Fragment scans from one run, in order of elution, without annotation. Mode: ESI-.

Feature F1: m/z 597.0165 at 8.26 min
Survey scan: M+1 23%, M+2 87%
strong (>30%): 126.9066 561.0422 595.0114 597.0193
medium (5-30%): 253.0958 560.0425 562.0434 563.0410

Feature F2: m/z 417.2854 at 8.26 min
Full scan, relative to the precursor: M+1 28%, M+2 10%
strong (>30%): 121.0287 197.1519 253.2189

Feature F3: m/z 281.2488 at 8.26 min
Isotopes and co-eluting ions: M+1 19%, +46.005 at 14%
strong (>30%): 281.2489

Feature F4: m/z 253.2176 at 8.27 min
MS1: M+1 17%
strong (>30%): 253.2168
weak (<5%): 253.1791 253.6900

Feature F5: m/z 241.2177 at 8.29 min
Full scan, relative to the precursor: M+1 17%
strong (>30%): 241.2173
medium (5-30%): 144.8157

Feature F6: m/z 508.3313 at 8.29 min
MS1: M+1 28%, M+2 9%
strong (>30%): 126.9035 165.0210 253.2174

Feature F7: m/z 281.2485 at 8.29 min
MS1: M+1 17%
strong (>30%): 281.2482

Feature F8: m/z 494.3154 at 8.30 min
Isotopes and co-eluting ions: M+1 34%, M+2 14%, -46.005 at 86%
strong (>30%): 253.2188 492.3451

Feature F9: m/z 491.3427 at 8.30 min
strong (>30%): 255.2307 491.3414
medium (5-30%): 161.0402 254.2229

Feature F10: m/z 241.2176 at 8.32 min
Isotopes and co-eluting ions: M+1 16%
strong (>30%): 241.2184

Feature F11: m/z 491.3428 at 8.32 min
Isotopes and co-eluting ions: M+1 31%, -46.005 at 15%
strong (>30%): 255.2336 491.3385
medium (5-30%): 125.0696 126.9059 253.0953

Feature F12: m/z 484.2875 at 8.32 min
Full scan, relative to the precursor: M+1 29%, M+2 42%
strong (>30%): 126.9060

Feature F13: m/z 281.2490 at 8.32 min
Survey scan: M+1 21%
strong (>30%): 280.2393 281.2502

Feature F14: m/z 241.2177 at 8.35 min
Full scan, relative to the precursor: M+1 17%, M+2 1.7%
strong (>30%): 241.2177

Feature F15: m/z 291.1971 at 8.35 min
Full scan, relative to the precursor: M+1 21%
strong (>30%): 291.1967
medium (5-30%): 281.9573

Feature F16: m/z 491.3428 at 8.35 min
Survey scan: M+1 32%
strong (>30%): 255.2354 491.3414
medium (5-30%): 377.3081 426.1299 429.2518

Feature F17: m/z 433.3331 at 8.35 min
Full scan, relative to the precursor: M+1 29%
strong (>30%): 433.3352

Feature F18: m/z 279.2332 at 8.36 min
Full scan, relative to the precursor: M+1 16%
strong (>30%): 279.2338

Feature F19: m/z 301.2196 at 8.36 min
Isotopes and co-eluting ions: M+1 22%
strong (>30%): 241.2168 301.2162
medium (5-30%): 222.0688

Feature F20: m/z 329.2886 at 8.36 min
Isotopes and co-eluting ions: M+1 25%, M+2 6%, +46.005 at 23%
strong (>30%): 329.2882
medium (5-30%): 311.2734 312.2845 313.2556

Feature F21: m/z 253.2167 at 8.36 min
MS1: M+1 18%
strong (>30%): 253.2186
weak (<5%): 235.2056

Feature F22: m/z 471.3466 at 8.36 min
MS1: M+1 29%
strong (>30%): 471.3482
medium (5-30%): 409.3504

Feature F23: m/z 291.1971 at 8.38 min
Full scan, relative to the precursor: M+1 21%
strong (>30%): 291.2007

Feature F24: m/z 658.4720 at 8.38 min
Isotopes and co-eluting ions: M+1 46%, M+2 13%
strong (>30%): 658.4713
medium (5-30%): 126.9063

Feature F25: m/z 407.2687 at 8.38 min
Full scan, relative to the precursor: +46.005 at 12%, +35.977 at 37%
strong (>30%): 389.2552
medium (5-30%): 231.1747 390.2587 391.2599

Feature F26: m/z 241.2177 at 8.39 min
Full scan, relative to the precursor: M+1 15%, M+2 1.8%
strong (>30%): 241.2176
medium (5-30%): 112.9864

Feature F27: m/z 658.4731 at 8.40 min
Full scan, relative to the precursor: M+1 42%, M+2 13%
strong (>30%): 658.4684
medium (5-30%): 184.1348

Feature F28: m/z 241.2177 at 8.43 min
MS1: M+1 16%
strong (>30%): 241.2178

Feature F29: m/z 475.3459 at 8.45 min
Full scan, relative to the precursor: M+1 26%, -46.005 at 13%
strong (>30%): 475.3454
medium (5-30%): 145.1034 358.3145 386.3542 473.3861

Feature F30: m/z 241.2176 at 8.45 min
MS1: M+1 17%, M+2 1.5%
strong (>30%): 241.2177
weak (<5%): 131.5677

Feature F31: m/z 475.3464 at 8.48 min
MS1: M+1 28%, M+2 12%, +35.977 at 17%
strong (>30%): 475.3484
medium (5-30%): 147.0555

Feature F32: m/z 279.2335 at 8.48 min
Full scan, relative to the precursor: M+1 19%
strong (>30%): 279.2326

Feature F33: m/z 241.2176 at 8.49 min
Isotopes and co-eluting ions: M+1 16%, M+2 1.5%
strong (>30%): 241.2176

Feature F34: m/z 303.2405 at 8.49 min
strong (>30%): 219.0874 242.2205 259.2429
medium (5-30%): 151.1504 241.2167 243.2244 259.1750 289.1676 301.2107

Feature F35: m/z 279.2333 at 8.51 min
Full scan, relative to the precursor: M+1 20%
strong (>30%): 279.2330

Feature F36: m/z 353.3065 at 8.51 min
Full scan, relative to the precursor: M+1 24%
strong (>30%): 353.3062
medium (5-30%): 335.2954

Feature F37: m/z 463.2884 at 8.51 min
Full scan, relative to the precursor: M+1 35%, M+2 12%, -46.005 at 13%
strong (>30%): 463.2882
weak (<5%): 419.3106

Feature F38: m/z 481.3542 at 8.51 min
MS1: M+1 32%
strong (>30%): 481.3529
medium (5-30%): 113.0234 141.0544 159.0652 176.9497 185.0468

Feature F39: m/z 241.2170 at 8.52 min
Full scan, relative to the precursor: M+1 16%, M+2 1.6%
strong (>30%): 241.2179

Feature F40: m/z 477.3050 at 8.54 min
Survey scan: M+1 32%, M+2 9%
strong (>30%): 477.3047
weak (<5%): 475.3457 475.3856

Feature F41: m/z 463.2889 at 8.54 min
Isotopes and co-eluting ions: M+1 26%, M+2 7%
strong (>30%): 463.2901
medium (5-30%): 126.9043 301.2170 303.2326 360.2278

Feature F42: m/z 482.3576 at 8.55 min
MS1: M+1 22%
strong (>30%): 126.9047 141.0544 159.0658 185.0464 482.3622

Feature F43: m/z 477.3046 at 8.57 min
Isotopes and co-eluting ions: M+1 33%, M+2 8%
strong (>30%): 477.3041
weak (<5%): 401.2701

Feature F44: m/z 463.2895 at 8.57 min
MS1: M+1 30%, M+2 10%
strong (>30%): 463.2908

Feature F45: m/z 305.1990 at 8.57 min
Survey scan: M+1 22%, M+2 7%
strong (>30%): 219.0878 220.0889 289.1680 305.1982
medium (5-30%): 290.1637

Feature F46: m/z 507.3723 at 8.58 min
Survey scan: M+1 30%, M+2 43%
strong (>30%): 507.3759
medium (5-30%): 126.9070

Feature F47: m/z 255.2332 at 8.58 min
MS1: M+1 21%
strong (>30%): 255.2358

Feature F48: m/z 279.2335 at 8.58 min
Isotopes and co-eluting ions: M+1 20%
strong (>30%): 279.2329

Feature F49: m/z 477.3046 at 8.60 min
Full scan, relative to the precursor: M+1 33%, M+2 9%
strong (>30%): 477.3053

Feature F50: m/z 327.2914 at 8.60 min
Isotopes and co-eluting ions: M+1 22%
strong (>30%): 280.2386

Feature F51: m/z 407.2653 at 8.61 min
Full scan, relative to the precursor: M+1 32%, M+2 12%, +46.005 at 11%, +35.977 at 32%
strong (>30%): 389.2556 390.2578 407.2617
medium (5-30%): 391.2597

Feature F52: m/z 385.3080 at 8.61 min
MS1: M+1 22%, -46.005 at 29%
strong (>30%): 297.2895 325.2775 367.1700

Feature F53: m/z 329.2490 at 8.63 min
strong (>30%): 327.2880 329.2477
medium (5-30%): 269.2584 288.4169 313.2515

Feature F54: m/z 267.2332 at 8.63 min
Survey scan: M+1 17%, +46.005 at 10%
strong (>30%): 267.2342

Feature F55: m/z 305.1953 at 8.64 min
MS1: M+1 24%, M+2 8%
strong (>30%): 219.0881 289.1672 305.1962
medium (5-30%): 145.0687 161.1003 169.0649 220.0913 289.0501

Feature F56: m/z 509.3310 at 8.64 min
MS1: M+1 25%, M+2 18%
strong (>30%): 126.9229 507.3123 509.3307
medium (5-30%): 194.0823 409.3294

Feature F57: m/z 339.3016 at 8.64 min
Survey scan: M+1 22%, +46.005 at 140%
strong (>30%): 279.2359 297.2915

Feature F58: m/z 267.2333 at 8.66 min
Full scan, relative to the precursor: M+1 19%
strong (>30%): 206.1622 267.2337

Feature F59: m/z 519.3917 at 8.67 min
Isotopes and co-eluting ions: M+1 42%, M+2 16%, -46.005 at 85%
strong (>30%): 473.3902

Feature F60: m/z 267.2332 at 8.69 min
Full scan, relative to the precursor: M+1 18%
strong (>30%): 267.2342

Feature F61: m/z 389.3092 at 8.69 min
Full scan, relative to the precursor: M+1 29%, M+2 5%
strong (>30%): 329.2823

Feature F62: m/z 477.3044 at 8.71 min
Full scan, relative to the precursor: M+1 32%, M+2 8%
strong (>30%): 477.3044
weak (<5%): 113.0628 126.9049 320.1427

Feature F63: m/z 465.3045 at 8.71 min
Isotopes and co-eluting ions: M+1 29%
strong (>30%): 407.2657 465.3040
medium (5-30%): 389.2562
weak (<5%): 126.9054 367.3212 405.2892 406.2867

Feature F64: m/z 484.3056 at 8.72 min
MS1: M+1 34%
strong (>30%): 189.0183 312.2914 313.2874

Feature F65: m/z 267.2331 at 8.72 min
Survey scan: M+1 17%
strong (>30%): 267.2332

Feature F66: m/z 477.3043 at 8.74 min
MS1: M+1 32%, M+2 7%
strong (>30%): 477.3039
weak (<5%): 113.0611 126.9063

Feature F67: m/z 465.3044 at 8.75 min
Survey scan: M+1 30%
strong (>30%): 407.2650 465.3036
medium (5-30%): 389.2557
weak (<5%): 405.2912

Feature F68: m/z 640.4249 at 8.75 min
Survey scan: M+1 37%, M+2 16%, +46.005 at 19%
strong (>30%): 640.4260
medium (5-30%): 166.0873

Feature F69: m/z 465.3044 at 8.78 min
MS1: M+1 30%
strong (>30%): 407.2646 465.3044
medium (5-30%): 389.2577
weak (<5%): 126.9049 301.2135 405.2872

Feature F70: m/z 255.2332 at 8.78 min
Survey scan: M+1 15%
strong (>30%): 255.2337

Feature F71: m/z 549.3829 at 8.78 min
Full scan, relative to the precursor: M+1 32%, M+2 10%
strong (>30%): 229.1816 319.1964
medium (5-30%): 230.1854 241.2175 309.1310 309.1399 320.1967 465.3030 549.3876
weak (<5%): 138.9707

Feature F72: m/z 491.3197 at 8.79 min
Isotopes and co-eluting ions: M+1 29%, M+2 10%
strong (>30%): 491.3184
medium (5-30%): 126.9043

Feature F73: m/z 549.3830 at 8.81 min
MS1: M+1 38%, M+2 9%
strong (>30%): 229.1810 319.1959
medium (5-30%): 126.9040 215.1656 230.1799 241.2176 309.1285 320.1991 533.3548 549.3873

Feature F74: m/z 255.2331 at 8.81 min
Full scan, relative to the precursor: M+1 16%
strong (>30%): 255.2330

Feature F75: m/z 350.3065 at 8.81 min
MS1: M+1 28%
strong (>30%): 305.1977 305.2471
medium (5-30%): 211.1706 267.2281 289.1658 305.2548

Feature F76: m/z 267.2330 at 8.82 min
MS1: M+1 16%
strong (>30%): 267.2328

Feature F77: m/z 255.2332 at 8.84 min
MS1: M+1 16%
strong (>30%): 255.2338

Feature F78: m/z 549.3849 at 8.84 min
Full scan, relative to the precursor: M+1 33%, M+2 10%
strong (>30%): 229.1811 309.1373
medium (5-30%): 230.1787 230.1874 283.8552 319.1958 533.3004 549.3787

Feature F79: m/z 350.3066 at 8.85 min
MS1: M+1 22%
strong (>30%): 303.2337 304.2356 305.1983 305.2522

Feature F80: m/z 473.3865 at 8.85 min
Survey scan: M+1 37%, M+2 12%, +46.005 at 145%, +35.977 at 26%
strong (>30%): 126.9007 473.3850
medium (5-30%): 219.0830

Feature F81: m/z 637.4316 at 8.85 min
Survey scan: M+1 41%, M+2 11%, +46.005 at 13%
strong (>30%): 119.0337 126.0867 126.0954 305.2495 306.2521 307.2514

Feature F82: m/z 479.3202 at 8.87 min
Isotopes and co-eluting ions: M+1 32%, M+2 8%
strong (>30%): 479.3200
weak (<5%): 477.3037 477.7164

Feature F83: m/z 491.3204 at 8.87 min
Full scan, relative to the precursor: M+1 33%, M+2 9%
strong (>30%): 491.3199

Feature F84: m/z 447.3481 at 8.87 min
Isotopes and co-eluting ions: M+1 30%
strong (>30%): 429.3405 433.2609 447.3455
medium (5-30%): 363.1876 373.3080 391.3215 430.3462

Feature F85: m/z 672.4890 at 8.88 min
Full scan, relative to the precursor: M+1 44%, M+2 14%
strong (>30%): 116.9273 672.4884
medium (5-30%): 255.2350 301.2188 670.4696

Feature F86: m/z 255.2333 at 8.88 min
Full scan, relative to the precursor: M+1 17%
strong (>30%): 255.2332
weak (<5%): 237.2218

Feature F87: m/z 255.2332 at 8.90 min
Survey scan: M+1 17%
strong (>30%): 255.2333
weak (<5%): 237.2234

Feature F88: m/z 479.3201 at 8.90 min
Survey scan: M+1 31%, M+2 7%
strong (>30%): 479.3196
weak (<5%): 137.0602 184.0616 419.3493 434.3586 460.3375 477.3030

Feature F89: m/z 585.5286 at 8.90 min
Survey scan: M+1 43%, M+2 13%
strong (>30%): 255.2330
medium (5-30%): 256.2367

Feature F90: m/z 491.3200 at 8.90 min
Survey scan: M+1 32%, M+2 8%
strong (>30%): 491.3209
weak (<5%): 255.2342 406.6998

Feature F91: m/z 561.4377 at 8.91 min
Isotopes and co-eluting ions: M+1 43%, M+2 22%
strong (>30%): 255.2335
medium (5-30%): 256.2384
weak (<5%): 303.2327 305.1952

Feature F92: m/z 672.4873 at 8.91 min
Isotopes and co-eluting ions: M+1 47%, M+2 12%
strong (>30%): 255.2322 672.4895
medium (5-30%): 142.9994 512.2209 670.4647

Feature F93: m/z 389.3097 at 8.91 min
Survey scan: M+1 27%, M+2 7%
strong (>30%): 389.3091

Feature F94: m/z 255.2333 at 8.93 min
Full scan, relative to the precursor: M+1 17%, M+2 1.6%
strong (>30%): 255.2333
weak (<5%): 237.2218

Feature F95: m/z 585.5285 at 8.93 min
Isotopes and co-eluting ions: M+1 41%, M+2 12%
strong (>30%): 255.2334
medium (5-30%): 256.2366

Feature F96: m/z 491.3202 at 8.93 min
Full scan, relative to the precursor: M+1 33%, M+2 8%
strong (>30%): 491.3204
weak (<5%): 237.0992 473.3480

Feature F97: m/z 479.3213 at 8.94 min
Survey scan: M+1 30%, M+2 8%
strong (>30%): 479.3193
medium (5-30%): 477.3043

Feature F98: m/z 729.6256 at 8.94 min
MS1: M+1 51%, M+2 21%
strong (>30%): 255.2334
medium (5-30%): 256.2383 473.3860

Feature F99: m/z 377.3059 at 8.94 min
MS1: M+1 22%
strong (>30%): 333.3112 377.3071

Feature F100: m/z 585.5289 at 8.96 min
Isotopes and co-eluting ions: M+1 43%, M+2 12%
strong (>30%): 255.2333
medium (5-30%): 256.2365

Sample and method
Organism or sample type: Asparagopsis taxiformis
MS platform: Bruker timsTOF
Sample: time: Spring; sampling year: 2022; material: gametophyte thalli; chromatography: Reversed phase; Phenomenex Kinetex C18 (50 x 2.1mm,1.7um); temp: 18
Title: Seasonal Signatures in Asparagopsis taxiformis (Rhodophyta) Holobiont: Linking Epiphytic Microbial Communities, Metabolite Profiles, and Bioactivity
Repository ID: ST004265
